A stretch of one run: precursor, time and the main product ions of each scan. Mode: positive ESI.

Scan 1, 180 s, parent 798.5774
149.0226 [13%]
167.0340 [5%]
279.1555 [6%]
391.2827 [100%]
408.3086 [12%]

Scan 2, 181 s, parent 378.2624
83.0890 [8%]
88.1170 [5%]
100.1120 [100%]
149.0244 [4%]
211.1942 [6%]
211.2077 [8%]
279.0743 [4%]
279.0902 [4%]
279.1005 [5%]
337.2813 [6%]
343.2432 [5%]
343.3152 [4%]
361.2684 [11%]
361.3175 [8%]
378.2664 [78%]

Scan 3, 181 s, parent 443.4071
59.0616 [15%]
69.0732 [15%]
97.1029 [5%]
179.1417 [12%]
189.1723 [19%]
265.2607 [60%]
283.2794 [12%]
297.2789 [40%]
323.2245 [12%]
339.0033 [25%]
389.3873 [73%]
390.3907 [27%]
407.3691 [46%]
407.3766 [45%]
407.3946 [100%]
407.4189 [46%]
425.4029 [71%]
426.3553 [38%]

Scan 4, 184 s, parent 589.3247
59.0625 [16%]
59.0829 [1%]
282.2463 [1%]
589.3242 [100%]

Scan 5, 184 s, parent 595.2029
59.0619 [10%]
195.1414 [5%]
279.2343 [8%]
297.2388 [5%]
317.1139 [20%]
391.3591 [4%]
392.3579 [8%]
392.3775 [3%]
405.3719 [7%]
406.3661 [4%]
416.3689 [3%]
427.3439 [6%]
428.3950 [6%]
449.3542 [9%]
450.3660 [4%]
457.9940 [3%]
464.3785 [7%]
488.0688 [6%]
524.4523 [17%]
535.3371 [5%]
542.4628 [18%]
542.4785 [8%]
559.4687 [22%]
559.5074 [4%]
560.4742 [100%]
577.3573 [4%]
577.4710 [44%]
578.2564 [4%]
578.4811 [65%]

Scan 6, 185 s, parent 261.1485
98.9734 [100%]
99.9784 [71%]
139.9991 [84%]
141.0376 [42%]
158.9911 [45%]
160.0361 [22%]
226.1578 [53%]

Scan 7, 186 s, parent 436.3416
113.0658 [2%]
147.1205 [2%]
149.0228 [20%]
157.0802 [3%]
167.0367 [4%]
217.0595 [2%]
261.0421 [3%]
307.2670 [2%]
335.1333 [4%]
377.1390 [3%]
391.2817 [40%]
401.3279 [20%]
418.3238 [4%]
419.3432 [14%]
419.3660 [13%]
436.3451 [100%]

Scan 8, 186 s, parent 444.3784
55.0573 [1%]
59.0631 [24%]
71.0876 [1%]
135.1126 [1%]
137.0654 [3%]
153.0903 [1%]
175.1480 [1%]
185.1181 [2%]
222.1156 [3%]
309.2023 [2%]
310.2132 [4%]
323.2203 [8%]
324.2272 [25%]
349.3036 [3%]
381.3742 [9%]
384.2410 [3%]
384.2625 [16%]
391.3758 [3%]
408.3882 [1%]
409.3250 [7%]
409.3468 [2%]
409.3654 [13%]
426.1966 [4%]
427.3337 [1%]
427.3809 [16%]
444.3767 [100%]

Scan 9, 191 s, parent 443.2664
309.2099 [49%]
323.2249 [100%]
341.2362 [3%]
383.2460 [24%]
383.2770 [3%]
383.2904 [6%]
443.2639 [57%]

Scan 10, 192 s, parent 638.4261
59.0623 [11%]
184.0754 [1%]
386.9655 [1%]
393.0879 [1%]
464.9934 [1%]
470.1159 [1%]
477.3936 [1%]
526.1945 [4%]
527.0031 [1%]
578.2632 [1%]
582.2137 [1%]
582.2435 [3%]
582.2819 [1%]
621.2896 [1%]
621.3227 [2%]
621.3961 [1%]
621.4542 [1%]
638.4275 [100%]

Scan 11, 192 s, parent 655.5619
59.0629 [5%]
525.1875 [3%]
526.1778 [7%]
526.2095 [3%]
581.2424 [8%]
582.2438 [32%]
638.3101 [100%]
655.5595 [69%]

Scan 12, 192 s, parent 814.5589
184.0703 [14%]
674.4500 [1%]
714.4752 [1%]
778.5253 [1%]
778.5494 [2%]
796.5418 [18%]
811.9818 [1%]
814.5548 [100%]

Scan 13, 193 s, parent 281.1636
57.0724 [3%]
121.0266 [3%]
122.0308 [6%]
123.0371 [4%]
149.0227 [50%]
150.0261 [91%]
151.0281 [100%]
205.0923 [4%]
206.0885 [9%]
207.0920 [22%]
281.1665 [35%]

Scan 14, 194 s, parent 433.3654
59.0653 [1%]
119.0894 [5%]
120.0873 [2%]
135.0756 [1%]
136.0794 [1%]
281.1323 [2%]
296.1211 [3%]
367.2745 [1%]
367.2908 [1%]
373.2932 [14%]
415.2106 [3%]
415.3537 [16%]
416.2076 [23%]
416.2276 [8%]
433.3619 [100%]

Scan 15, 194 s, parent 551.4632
145.1044 [4%]
184.0739 [4%]
211.1033 [7%]
251.1882 [4%]
255.2488 [3%]
265.2071 [6%]
279.2227 [8%]
367.2705 [4%]
415.3493 [5%]
417.3595 [8%]
419.3904 [4%]
433.3763 [4%]
487.4218 [10%]
487.4694 [6%]
497.4395 [35%]
515.4510 [14%]
533.3329 [5%]
533.4276 [6%]
533.4575 [100%]
534.4482 [5%]
534.4754 [5%]
549.6606 [4%]

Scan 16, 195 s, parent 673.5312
329.2430 [100%]
367.2814 [18%]
389.2635 [6%]
613.4994 [11%]
614.3558 [4%]
631.4976 [4%]
673.5300 [93%]

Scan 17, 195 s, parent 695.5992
351.3081 [100%]
580.5344 [14%]
635.4543 [10%]
695.6005 [25%]

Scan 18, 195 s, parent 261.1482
95.0886 [33%]
98.9753 [100%]
99.9763 [25%]
159.9893 [43%]
184.0984 [23%]
201.0630 [12%]
201.0771 [36%]
219.1272 [38%]
261.1455 [62%]

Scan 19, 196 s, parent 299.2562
55.0537 [3%]
55.0581 [10%]
57.0728 [7%]
59.0614 [17%]
69.0685 [7%]
95.0884 [13%]
130.9383 [100%]
153.0179 [33%]
186.9998 [83%]
243.0584 [53%]
263.2358 [15%]
281.2003 [8%]
281.2472 [68%]
282.2711 [23%]
299.2551 [97%]

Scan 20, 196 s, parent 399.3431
59.0624 [11%]
59.0711 [4%]
109.0979 [6%]
129.0570 [19%]
139.1126 [5%]
175.0146 [100%]
183.1784 [15%]
199.0682 [8%]
199.0797 [8%]
207.2083 [8%]
245.2218 [9%]
263.2393 [14%]
281.2424 [19%]
299.1666 [37%]
299.2557 [29%]
317.1125 [80%]
353.3219 [16%]
353.3344 [8%]
381.3094 [88%]
382.3688 [11%]

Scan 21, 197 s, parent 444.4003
59.0631 [100%]
85.1041 [4%]
100.1132 [3%]
297.2497 [5%]
309.2043 [5%]
309.2191 [5%]
310.2121 [34%]
311.3005 [4%]
323.2371 [7%]
324.2270 [63%]
335.2961 [7%]
367.3157 [4%]
381.3762 [14%]
383.2497 [4%]
384.2300 [4%]
384.2508 [19%]
384.2747 [8%]
384.2963 [11%]
409.3213 [6%]
409.3484 [10%]
427.3805 [19%]
427.4022 [4%]

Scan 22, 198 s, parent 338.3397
55.0565 [2%]
59.0626 [27%]
60.0647 [4%]
60.0831 [5%]
69.0724 [2%]
81.0712 [1%]
83.0868 [2%]
88.1130 [1%]
95.0868 [1%]
97.0634 [2%]
97.1024 [1%]
109.0995 [1%]
111.1204 [1%]
121.1001 [1%]
123.1150 [1%]
128.1056 [1%]
135.1167 [3%]
139.1151 [1%]
149.0204 [1%]
149.0275 [1%]
153.1305 [1%]
177.1678 [1%]
181.1643 [1%]
205.1871 [1%]
226.2170 [2%]
233.2343 [1%]
246.1802 [1%]
247.2411 [1%]
251.2328 [1%]
256.2627 [14%]
279.0930 [1%]
279.1678 [2%]
280.0957 [1%]
303.3083 [8%]
321.3172 [11%]
338.3420 [100%]

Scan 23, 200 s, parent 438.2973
112.9986 [8%]
169.0258 [56%]
397.2890 [9%]
421.2700 [100%]
421.3567 [5%]
438.2943 [26%]

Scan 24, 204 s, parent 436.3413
88.1129 [1%]
113.1327 [1%]
149.0226 [26%]
167.0321 [11%]
184.0861 [1%]
261.1511 [4%]
279.1607 [6%]
297.1234 [1%]
377.1290 [3%]
391.2840 [29%]
391.3096 [3%]
401.3319 [8%]
419.3017 [2%]
419.3523 [1%]
419.3812 [2%]
419.3887 [2%]
436.3451 [100%]

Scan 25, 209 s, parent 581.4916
59.0625 [9%]
104.1124 [1%]
133.0960 [1%]
183.1132 [1%]
185.0785 [2%]
191.1521 [1%]
262.2339 [1%]
295.2323 [1%]
301.1380 [9%]
302.1469 [10%]
303.1400 [5%]
303.2512 [2%]
341.0268 [1%]
354.3255 [1%]
413.2728 [1%]
476.2222 [1%]
525.3621 [13%]
527.4772 [5%]
528.4861 [4%]
545.4894 [14%]
546.4858 [4%]
546.5021 [2%]
563.4760 [2%]
563.4979 [2%]
563.5151 [1%]
581.4830 [100%]

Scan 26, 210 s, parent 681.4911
59.0618 [3%]
89.0587 [2%]
184.0784 [2%]
207.0308 [1%]
221.1387 [1%]
309.1416 [2%]
398.3127 [1%]
413.2652 [4%]
495.2569 [5%]
496.2510 [7%]
496.2686 [2%]
496.2941 [3%]
540.1888 [3%]
552.3256 [4%]
586.1841 [4%]
603.4587 [3%]
604.2608 [3%]
607.2473 [4%]
608.3755 [1%]
621.3627 [11%]
621.4479 [9%]
628.3036 [3%]
646.2266 [3%]
646.4885 [5%]
663.4125 [2%]
663.4651 [5%]
664.3689 [4%]
664.4258 [4%]
664.4540 [30%]
664.4720 [13%]
672.9784 [16%]
681.4933 [100%]

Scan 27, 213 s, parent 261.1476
88.1122 [8%]
98.9764 [100%]
99.0487 [6%]
99.9761 [23%]
99.9823 [4%]
100.9789 [4%]
139.9990 [39%]
141.0084 [12%]
141.0484 [5%]
142.0884 [29%]
158.9967 [14%]
159.0315 [11%]
159.9966 [38%]
160.0409 [30%]
201.0164 [12%]
201.0584 [6%]
220.0552 [15%]
222.8023 [6%]
222.9076 [12%]
226.1561 [22%]
227.1852 [19%]
243.1117 [6%]
244.1129 [3%]
244.2044 [6%]

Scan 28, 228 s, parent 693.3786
59.0627 [2%]
184.0724 [1%]
301.1394 [5%]
302.1437 [5%]
303.1465 [3%]
347.2522 [1%]
413.2677 [11%]
414.2690 [19%]
415.2711 [16%]
631.1884 [1%]
633.1683 [1%]
633.3064 [1%]
633.4302 [1%]
633.4577 [1%]
635.3881 [1%]
675.3798 [1%]
693.3855 [100%]

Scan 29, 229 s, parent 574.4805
149.0229 [39%]
205.0854 [32%]
277.2146 [15%]
279.1584 [78%]
279.2315 [13%]
296.1863 [4%]
521.4260 [7%]
539.4467 [19%]
557.4556 [96%]
574.4749 [100%]

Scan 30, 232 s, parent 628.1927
207.0316 [6%]
223.0625 [25%]
241.0747 [4%]
266.9987 [18%]
281.0509 [19%]
297.0818 [8%]
341.0185 [18%]
355.0698 [87%]
371.1009 [100%]
429.0858 [16%]
445.1187 [30%]
593.1577 [9%]
611.1675 [7%]
628.1938 [78%]

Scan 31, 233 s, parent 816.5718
184.0721 [10%]
676.4545 [1%]
716.4840 [1%]
798.5591 [14%]
813.9745 [1%]
816.5713 [100%]

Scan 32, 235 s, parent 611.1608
59.0632 [4%]
165.0875 [10%]
166.0952 [4%]
179.1128 [3%]
207.0310 [4%]
223.0624 [13%]
266.9959 [21%]
281.0400 [4%]
281.0605 [8%]
341.0170 [13%]
355.0702 [75%]
356.0662 [30%]
363.1664 [21%]
371.0992 [100%]
429.0963 [15%]
445.1035 [9%]
445.1252 [12%]
475.3073 [5%]
490.0717 [3%]
576.4749 [7%]
593.1661 [3%]
594.5032 [10%]
611.1690 [17%]

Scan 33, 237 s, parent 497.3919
59.0621 [21%]
86.0940 [1%]
88.1100 [1%]
104.1034 [2%]
105.1091 [2%]
124.9986 [1%]
135.1096 [1%]
175.1259 [1%]
184.0738 [17%]
185.0752 [4%]
227.0835 [1%]
301.1362 [1%]
314.2676 [1%]
372.9833 [2%]
377.1234 [2%]
377.1929 [1%]
413.2720 [4%]
415.2543 [1%]
415.2834 [4%]
420.3603 [4%]
435.0141 [1%]
436.3206 [1%]
437.2957 [4%]
444.3905 [3%]
462.3593 [4%]
462.3916 [4%]
462.4177 [2%]
479.2137 [1%]
479.3250 [6%]
479.3566 [2%]
479.3889 [3%]
479.4155 [3%]
480.2029 [1%]
480.4097 [5%]
495.7651 [2%]
497.3946 [100%]

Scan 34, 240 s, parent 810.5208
184.0728 [9%]
205.0839 [1%]
627.4502 [7%]
627.4748 [7%]
751.4578 [15%]
792.5710 [3%]
793.3123 [1%]
810.5294 [100%]

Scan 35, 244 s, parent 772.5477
184.0730 [18%]
413.2683 [3%]
414.2716 [3%]
754.5342 [72%]
755.5759 [6%]
755.6052 [3%]
772.5421 [100%]

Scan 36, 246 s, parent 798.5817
149.0227 [16%]
167.0336 [5%]
184.0724 [8%]
261.1477 [3%]
279.1588 [8%]
391.2845 [100%]
408.3102 [4%]
780.5531 [44%]

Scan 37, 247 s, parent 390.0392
73.0508 [4%]
88.1123 [13%]
109.1024 [3%]
113.0426 [13%]
129.0498 [11%]
129.0594 [8%]
130.0592 [26%]
143.0660 [5%]
149.0226 [30%]
157.0945 [4%]
227.2057 [9%]
260.1847 [16%]
311.2947 [17%]
348.3183 [8%]
349.3345 [19%]
355.2287 [13%]
355.2606 [14%]
355.2842 [9%]
355.3064 [20%]
355.3271 [23%]
356.2203 [8%]
373.2725 [6%]
373.3209 [100%]

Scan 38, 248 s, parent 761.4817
179.1053 [3%]
184.0735 [2%]
219.1737 [62%]
688.3926 [3%]
743.5450 [3%]
744.4561 [7%]
761.4847 [100%]

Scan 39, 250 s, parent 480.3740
71.0867 [1%]
88.1129 [16%]
89.0606 [1%]
89.1159 [6%]
125.0593 [1%]
151.0753 [2%]
152.0797 [1%]
153.0544 [6%]
154.0570 [2%]
165.0924 [3%]
166.0941 [1%]
167.9930 [3%]
177.0898 [2%]
233.1565 [1%]
251.1648 [1%]
252.1666 [1%]
265.1821 [2%]
266.1814 [2%]
279.1944 [2%]
280.1970 [2%]
293.2104 [1%]
294.2161 [2%]
308.2315 [2%]
321.2441 [1%]
322.2421 [3%]
336.2598 [2%]
350.2742 [1%]
392.3226 [4%]
419.3474 [2%]
420.3534 [23%]
445.3656 [1%]
462.2463 [2%]
462.3664 [12%]
463.3730 [2%]
463.3994 [1%]
480.3785 [100%]

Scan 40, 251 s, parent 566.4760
88.1127 [15%]
369.3510 [88%]
479.3762 [4%]
548.3750 [3%]
566.4688 [100%]

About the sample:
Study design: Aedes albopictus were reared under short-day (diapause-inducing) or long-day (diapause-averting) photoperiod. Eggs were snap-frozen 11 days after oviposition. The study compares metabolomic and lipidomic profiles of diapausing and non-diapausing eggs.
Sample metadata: material: pooled human plasma standard; method: QTOF positive mode; run type: standard
Study: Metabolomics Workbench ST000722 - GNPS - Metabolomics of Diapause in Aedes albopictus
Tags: Metabolomics Workbench, ST000722, MS analysis
